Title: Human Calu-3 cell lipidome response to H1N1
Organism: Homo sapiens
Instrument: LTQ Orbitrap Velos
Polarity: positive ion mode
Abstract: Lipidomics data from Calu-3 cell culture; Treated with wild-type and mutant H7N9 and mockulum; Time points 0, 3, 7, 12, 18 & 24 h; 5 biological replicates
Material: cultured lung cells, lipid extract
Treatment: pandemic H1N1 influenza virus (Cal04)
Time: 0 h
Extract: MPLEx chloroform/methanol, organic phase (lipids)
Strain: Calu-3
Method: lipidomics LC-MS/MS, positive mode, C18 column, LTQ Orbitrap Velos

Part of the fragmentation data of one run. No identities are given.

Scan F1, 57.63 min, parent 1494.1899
strong (>30%): 746.658 747.657
medium (5-30%): 605.579 606.589 607.625 720.616 721.570 748.641 760.600 761.674 773.748 929.638 930.669 1434.260

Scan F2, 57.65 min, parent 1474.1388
strong (>30%): 605.549 728.586 746.525
medium (5-30%): 364.313 392.240 968.885 994.881 996.914
weak (<5%): 337.324 390.358 710.689 772.710

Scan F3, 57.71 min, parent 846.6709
strong (>30%): 184.063 705.650 787.609
medium (5-30%): 509.078 594.330 661.844 663.500 723.679 748.610 758.426 779.185 786.609 828.567 830.027

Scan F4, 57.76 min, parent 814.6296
strong (>30%): 184.062
medium (5-30%): 448.958 691.512 755.673 771.569
weak (<5%): 530.530 625.531 756.929 757.717 782.909 784.831 796.585 798.031

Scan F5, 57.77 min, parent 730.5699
strong (>30%): 633.516
medium (5-30%): 376.816 392.320 463.162 474.386 488.651 589.942 611.667 712.133 725.886
weak (<5%): 345.809

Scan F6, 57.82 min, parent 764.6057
strong (>30%): 184.024 262.242 584.692 602.645
medium (5-30%): 185.950 526.310 572.631 573.290 586.502 640.313 666.549 723.455 742.990 745.773

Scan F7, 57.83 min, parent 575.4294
strong (>30%): 319.269 339.319
medium (5-30%): 150.090 238.265 265.269 313.319 323.025 333.090 477.457 484.512 499.344 501.547 558.881 573.411

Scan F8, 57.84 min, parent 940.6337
strong (>30%): 284.346 598.724 613.396 616.837 758.145 779.018 804.748 843.847 914.556
medium (5-30%): 193.174 493.451 662.251 905.220 922.032

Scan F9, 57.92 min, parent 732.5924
strong (>30%): 609.593 732.586
medium (5-30%): 184.037 266.262 292.163 386.112 426.275 587.692 632.090 653.406 711.993 714.467 727.544

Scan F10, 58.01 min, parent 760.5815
strong (>30%): 184.045
medium (5-30%): 464.266 636.446
weak (<5%): 186.220 295.220 387.382 476.321 496.439 504.326 509.410 635.561

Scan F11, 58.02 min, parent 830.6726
strong (>30%): 184.059 489.349 771.528
medium (5-30%): 313.233 434.528 464.543 488.146 516.654 546.205 579.457 645.959 647.802 706.504 812.463

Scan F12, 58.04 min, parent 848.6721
strong (>30%): 184.030
medium (5-30%): 707.609 789.643 830.522
weak (<5%): 581.978 665.663 812.959

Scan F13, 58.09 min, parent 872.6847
strong (>30%): 464.374 490.425 492.468 563.599 812.609 813.473
medium (5-30%): 309.024 310.040 465.561 493.414 564.839 632.509 814.478 828.388

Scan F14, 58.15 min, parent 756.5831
strong (>30%): 184.073 364.292 697.514
medium (5-30%): 146.982 363.289 365.295 391.321 392.324 393.327 394.297 551.542 615.570 756.587
weak (<5%): 490.185

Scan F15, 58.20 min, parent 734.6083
strong (>30%): 184.003 611.655
medium (5-30%): 294.364 296.368 387.437 523.499 551.672 589.651 609.641 636.541 698.017 713.758
weak (<5%): 212.043 552.661

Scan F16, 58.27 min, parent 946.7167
strong (>30%): 604.769 928.891 937.869
medium (5-30%): 309.169 455.342 519.628 640.535 657.787 718.714 739.952 834.789 887.614 914.392 929.597

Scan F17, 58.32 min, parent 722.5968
strong (>30%): 184.073
medium (5-30%): 185.077 186.077
weak (<5%): 722.599

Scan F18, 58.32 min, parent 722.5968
strong (>30%): 184.001
medium (5-30%): 184.993 186.104 705.434
weak (<5%): 466.339

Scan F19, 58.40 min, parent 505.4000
strong (>30%): 165.197 431.513 446.385 449.435 487.951
medium (5-30%): 169.075 225.259 233.940 253.016 352.724 447.389

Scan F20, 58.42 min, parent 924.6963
strong (>30%): 870.008 881.440 905.807 906.742 907.609 915.679
medium (5-30%): 375.993 430.304 586.583 739.633 801.619 854.131 864.841 908.435

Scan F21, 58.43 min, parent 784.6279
strong (>30%): 492.406 725.624
medium (5-30%): 183.986 299.676 638.742 661.859 686.721 768.745

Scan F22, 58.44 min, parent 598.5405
strong (>30%): 501.464 502.669 554.151 580.358
medium (5-30%): 177.002 217.863 226.218 586.224

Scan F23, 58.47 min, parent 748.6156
strong (>30%): 183.984
medium (5-30%): 185.048 186.011
weak (<5%): 283.251 607.396 731.113

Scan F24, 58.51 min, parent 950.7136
strong (>30%): 264.296 470.313 569.533 598.436 794.535 904.424 932.015 932.896
medium (5-30%): 629.861 666.447 668.634 756.944 810.490 856.655

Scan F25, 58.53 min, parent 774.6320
strong (>30%): 183.980
medium (5-30%): 184.996 185.950 633.664 731.612

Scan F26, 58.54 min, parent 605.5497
strong (>30%): 265.267 267.306 341.419
medium (5-30%): 151.172 247.220 266.307 321.345 323.371 531.696 587.749
weak (<5%): 135.082 163.198 285.233 322.398

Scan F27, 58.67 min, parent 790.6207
strong (>30%): 184.033
medium (5-30%): 185.003 186.076 605.609
weak (<5%): 731.612

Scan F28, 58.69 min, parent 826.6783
strong (>30%): 767.622
medium (5-30%): 184.041 685.665
weak (<5%): 641.369 643.576 696.785 698.806 766.430 769.027 783.700 808.779 809.390

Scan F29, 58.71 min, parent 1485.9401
strong (>30%): 709.847 740.754 766.892 768.785 1115.185 1121.010 1126.046 1399.802 1465.999 1468.199
medium (5-30%): 817.766 1354.136 1442.386 1454.223

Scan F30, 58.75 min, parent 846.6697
strong (>30%): 787.544
medium (5-30%): 184.028 399.428 464.324 506.335 577.070 639.700 705.612 723.625 759.768 788.583 803.636
weak (<5%): 536.309 578.413

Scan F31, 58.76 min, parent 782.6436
strong (>30%): 264.268
medium (5-30%): 146.982 184.073 252.268 282.279 602.586
weak (<5%): 356.352 590.586 599.495 604.602 620.597 723.531

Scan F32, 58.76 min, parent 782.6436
strong (>30%): 602.689 723.608
medium (5-30%): 599.559 604.644 620.786
weak (<5%): 264.154 356.396 390.892 590.776 603.383 739.660 757.024 764.536

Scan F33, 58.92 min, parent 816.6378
strong (>30%): 183.993
medium (5-30%): 185.048 186.072 757.593
weak (<5%): 505.356 631.766 693.521 798.750

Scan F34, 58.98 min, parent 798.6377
strong (>30%): 183.995
medium (5-30%): 185.029 591.678 657.552 739.592
weak (<5%): 658.180 755.743

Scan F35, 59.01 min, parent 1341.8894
strong (>30%): 1323.744
medium (5-30%): 710.495 851.038 855.924 904.909 957.793 1000.787 1027.227 1239.982 1276.444 1298.185 1299.550 1306.824 1324.380

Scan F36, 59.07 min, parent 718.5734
strong (>30%): 184.110
medium (5-30%): 323.360 382.212 435.137 450.501 647.790 662.326 689.740 699.595 700.671 701.758 705.548 714.084 715.383

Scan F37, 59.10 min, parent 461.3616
strong (>30%): 305.235 321.362 443.531
medium (5-30%): 291.229 403.801

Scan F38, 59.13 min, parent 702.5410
strong (>30%): 683.627 691.666
medium (5-30%): 339.409 363.348 375.222 379.395 380.240 394.696 619.739 644.577 665.739 676.264

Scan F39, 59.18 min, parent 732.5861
strong (>30%): 183.980 364.240 365.255 366.243 368.287 393.264 714.563
medium (5-30%): 339.228 340.222 367.295 369.379 392.278 394.282 713.584

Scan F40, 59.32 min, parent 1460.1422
strong (>30%): 730.554 731.586
medium (5-30%): 339.274 364.325 392.243 393.309 589.532 590.590 713.677 952.757 953.863 980.840 981.891
weak (<5%): 367.254

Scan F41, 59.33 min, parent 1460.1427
strong (>30%): 730.660
medium (5-30%): 339.385 364.196 367.262 392.352 589.615 712.696 952.925 980.924

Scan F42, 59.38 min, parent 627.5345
strong (>30%): 293.208 311.282 385.412 609.582
medium (5-30%): 269.229 341.357 387.243
weak (<5%): 213.157 227.197 283.234 295.232 297.318 313.316 353.321

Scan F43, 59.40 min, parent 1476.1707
strong (>30%): 605.650 730.664 746.630
medium (5-30%): 392.281 744.683 745.867 772.921 996.963
weak (<5%): 364.255 589.752 712.645 731.755 774.590 956.973

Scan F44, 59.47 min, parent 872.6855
strong (>30%): 464.394 813.619 854.610
medium (5-30%): 184.092 465.521 490.416 492.457 563.547 589.514 687.725 774.700 812.579 829.667 855.332

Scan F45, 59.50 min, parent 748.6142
strong (>30%): 183.995
medium (5-30%): 185.023 186.023 607.669
weak (<5%): 364.346 563.594

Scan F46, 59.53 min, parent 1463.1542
strong (>30%): 392.259 393.295 730.859 731.777 732.570 733.609 983.970
medium (5-30%): 340.374 394.284 590.689 591.592 714.570 982.168 982.964

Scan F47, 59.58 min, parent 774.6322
strong (>30%): 183.994
medium (5-30%): 184.933 185.987 731.603
weak (<5%): 633.483

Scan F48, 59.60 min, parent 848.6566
strong (>30%): 184.073 848.658
weak (<5%): 125.000

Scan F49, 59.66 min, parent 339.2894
strong (>30%): 265.306 339.294
medium (5-30%): 95.070 109.073 135.172 149.103 247.242
weak (<5%): 151.153 163.138 165.209 167.217 181.233 191.114 195.171

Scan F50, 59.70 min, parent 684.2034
strong (>30%): 149.045 221.084 225.042 341.017 355.070 359.028
medium (5-30%): 167.055 239.095 281.051 285.009 299.061 400.984 418.994 429.088

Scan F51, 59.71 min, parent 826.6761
strong (>30%): 767.576
medium (5-30%): 183.966 544.900 545.785 641.544 783.672 797.452 808.795
weak (<5%): 230.204 466.255 492.431 561.474 768.591 792.654

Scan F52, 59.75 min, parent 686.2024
strong (>30%): 149.045 221.084 225.043 341.017 342.018 343.015 355.070 356.070 357.067 359.028 360.028 361.026 431.086
medium (5-30%): 285.009

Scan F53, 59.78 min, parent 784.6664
strong (>30%): 184.070 604.704 725.541
medium (5-30%): 460.210 489.548 601.476 603.786 622.844 656.778 724.689 741.407 742.672 766.760 780.420

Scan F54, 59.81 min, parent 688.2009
strong (>30%): 149.045 221.084 225.043 343.015 357.067 359.032 360.028 361.026 362.026 363.023 431.085
medium (5-30%): 223.080 344.016 358.067

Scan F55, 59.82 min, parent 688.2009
strong (>30%): 431.099 432.067 433.085
medium (5-30%): 341.958 343.089 344.957 355.087 356.093 357.061 358.088 359.062 429.120 430.129
weak (<5%): 344.103

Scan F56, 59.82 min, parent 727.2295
strong (>30%): 683.595
medium (5-30%): 366.134 414.291 415.230 563.736 566.554 587.975 628.544 648.573 666.447 667.407 668.385 708.554 709.778

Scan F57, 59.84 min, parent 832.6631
strong (>30%): 832.663
medium (5-30%): 184.073
weak (<5%): 125.000 185.077 652.597 670.608

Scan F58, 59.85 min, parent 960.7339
strong (>30%): 618.666 942.752 943.910
medium (5-30%): 636.667 837.656 900.044 901.760 925.806 928.653 941.715
weak (<5%): 697.335 700.634 761.627 924.861

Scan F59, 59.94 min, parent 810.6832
strong (>30%): 184.073
medium (5-30%): 146.982 605.549 627.530
weak (<5%): 751.519

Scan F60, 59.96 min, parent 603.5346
strong (>30%): 265.223 603.542
medium (5-30%): 247.299 321.334 339.363 529.497
weak (<5%): 135.090 149.145 163.176 165.202 303.318 530.552 547.620 585.644

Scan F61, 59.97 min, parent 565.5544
strong (>30%): 565.556
medium (5-30%): 281.324 299.120 309.386 327.375 476.053 477.144 547.715
weak (<5%): 215.152 271.115 297.363 342.184 509.369 521.598

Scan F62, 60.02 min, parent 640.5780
strong (>30%): 283.244 284.251 311.280 312.313 313.283 622.676
medium (5-30%): 285.303 336.385 584.504 623.849
weak (<5%): 329.403 358.424 580.364 605.853

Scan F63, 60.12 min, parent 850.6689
strong (>30%): 184.038 667.448 791.614
medium (5-30%): 530.611 752.493 792.547 823.540 832.934
weak (<5%): 518.028 670.722 696.172 805.541 831.291 841.143

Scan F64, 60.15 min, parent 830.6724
strong (>30%): 184.081 689.527 786.621 787.564 817.584
medium (5-30%): 227.116 294.297 415.286 577.535 667.889 690.198 726.801 812.679 814.727

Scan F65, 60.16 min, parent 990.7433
strong (>30%): 648.945 807.701 893.185 909.787 930.783 932.839 971.799 972.766
medium (5-30%): 684.280 770.628 844.467 900.852 959.154 989.097

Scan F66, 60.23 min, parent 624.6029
strong (>30%): 269.318 283.308 295.174 384.142 606.564 615.428
medium (5-30%): 357.383 383.279 531.673 532.679 535.707 564.471 568.287 578.772

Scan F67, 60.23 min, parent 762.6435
strong (>30%): 184.051
medium (5-30%): 185.043 185.992 322.386 479.445 509.204 616.715 638.601 639.661 733.842 744.708
weak (<5%): 223.092 323.291 591.712

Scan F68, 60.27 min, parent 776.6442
strong (>30%): 184.073
medium (5-30%): 185.077 186.078 652.600
weak (<5%): 125.000

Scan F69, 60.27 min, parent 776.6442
strong (>30%): 184.011 652.627
medium (5-30%): 184.996 186.028
weak (<5%): 591.691 635.618 653.884 733.595

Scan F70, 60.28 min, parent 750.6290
strong (>30%): 184.018
medium (5-30%): 185.020 626.680
weak (<5%): 186.141 427.236 566.624 627.599 707.568 732.690

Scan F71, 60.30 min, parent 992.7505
strong (>30%): 974.561
medium (5-30%): 389.010 390.032 668.834 810.614 811.391 915.794 932.699 933.620 934.514 936.584 963.221 975.453 978.680

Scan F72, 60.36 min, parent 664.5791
strong (>30%): 309.258 311.257 608.416
medium (5-30%): 552.331 607.437 646.573 647.481
weak (<5%): 356.344 551.314

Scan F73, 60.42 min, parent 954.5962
strong (>30%): 612.619 630.634 894.600 936.027 936.937
medium (5-30%): 231.141 264.208 282.089 325.343 614.652 891.699 910.925 911.662 938.028

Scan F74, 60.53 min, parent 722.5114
strong (>30%): 184.020
medium (5-30%): 185.039 186.118 705.476
weak (<5%): 704.077

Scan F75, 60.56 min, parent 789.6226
strong (>30%): 184.120 185.037 239.184 522.181 601.687 732.379 746.672
medium (5-30%): 400.276 464.823 677.495 776.971 786.363

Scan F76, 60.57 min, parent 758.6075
strong (>30%): 184.027
medium (5-30%): 296.367 366.011 392.241 418.146 475.191 589.571 607.201 617.806 635.819 697.101 699.637 740.143 741.241

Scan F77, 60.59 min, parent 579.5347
strong (>30%): 549.379 579.541
medium (5-30%): 297.067 326.213 327.030 504.281 521.559 523.103 537.479 550.454 558.446 561.426 562.135 563.335

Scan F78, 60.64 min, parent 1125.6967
strong (>30%): 899.513 955.551 1011.701 1067.787
medium (5-30%): 843.407 1107.965
weak (<5%): 796.790 821.648 864.629 874.990 1042.731 1068.436 1070.003 1108.995

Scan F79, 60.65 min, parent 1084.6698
strong (>30%): 1011.609 1067.108 1067.775
medium (5-30%): 922.987 1068.750
weak (<5%): 283.333 490.579 492.678 593.802 606.695 756.745 869.698 953.301 954.987

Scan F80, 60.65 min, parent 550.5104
strong (>30%): 184.073
medium (5-30%): 107.049 149.060 150.063
weak (<5%): 108.053 109.101 123.118 173.899 176.137 270.243 393.059 506.700

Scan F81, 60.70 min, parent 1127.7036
strong (>30%): 956.588 957.519 1013.596 1069.756
medium (5-30%): 900.609 901.554 1067.945 1068.806 1084.885 1109.894
weak (<5%): 420.111 844.352 902.250 1026.817

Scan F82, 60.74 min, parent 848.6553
strong (>30%): 184.078 789.732
medium (5-30%): 464.474 492.442 530.445 595.455 597.490 665.592 686.802 707.810 725.446 805.523 830.285 832.116

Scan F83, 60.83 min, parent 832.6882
strong (>30%): 184.077 472.355 773.693 803.045 814.676
medium (5-30%): 361.320 464.400 474.486 518.027 665.622 691.631 789.662 816.010 823.040

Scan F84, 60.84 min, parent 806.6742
strong (>30%): 626.671 747.693 806.663
medium (5-30%): 264.268 278.258 361.344 420.269 446.440 492.451 591.694 644.693 665.602 763.612 788.583

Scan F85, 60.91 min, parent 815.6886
strong (>30%): 183.952
medium (5-30%): 184.974 756.637 797.749
weak (<5%): 186.009

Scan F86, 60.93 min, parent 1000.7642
strong (>30%): 119.856 184.072 264.267 266.733 292.298 330.964 390.033 415.107 767.999
medium (5-30%): 161.070 471.776 517.518 815.235 860.096

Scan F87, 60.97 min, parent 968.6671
strong (>30%): 504.441 626.803 644.526 730.777 879.922 882.667 886.652 908.624 909.512 925.435 933.345 949.900 950.913 951.761

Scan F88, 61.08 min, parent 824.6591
strong (>30%): 184.033 683.661
medium (5-30%): 765.700
weak (<5%): 397.454 558.480 764.721

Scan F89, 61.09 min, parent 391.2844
strong (>30%): 294.204
medium (5-30%): 107.030 147.120 149.090 173.219 217.208 219.249 221.163 299.286 317.326 373.292
weak (<5%): 121.080 201.104 333.265

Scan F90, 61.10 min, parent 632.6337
strong (>30%): 264.240 614.630 632.628
medium (5-30%): 265.234 282.220 602.654
weak (<5%): 433.329 489.372

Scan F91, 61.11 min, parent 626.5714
strong (>30%): 608.597
medium (5-30%): 91.918 95.085 147.004 264.268 271.730 278.285 283.262 293.076 298.310 366.883 407.750 450.979 590.585
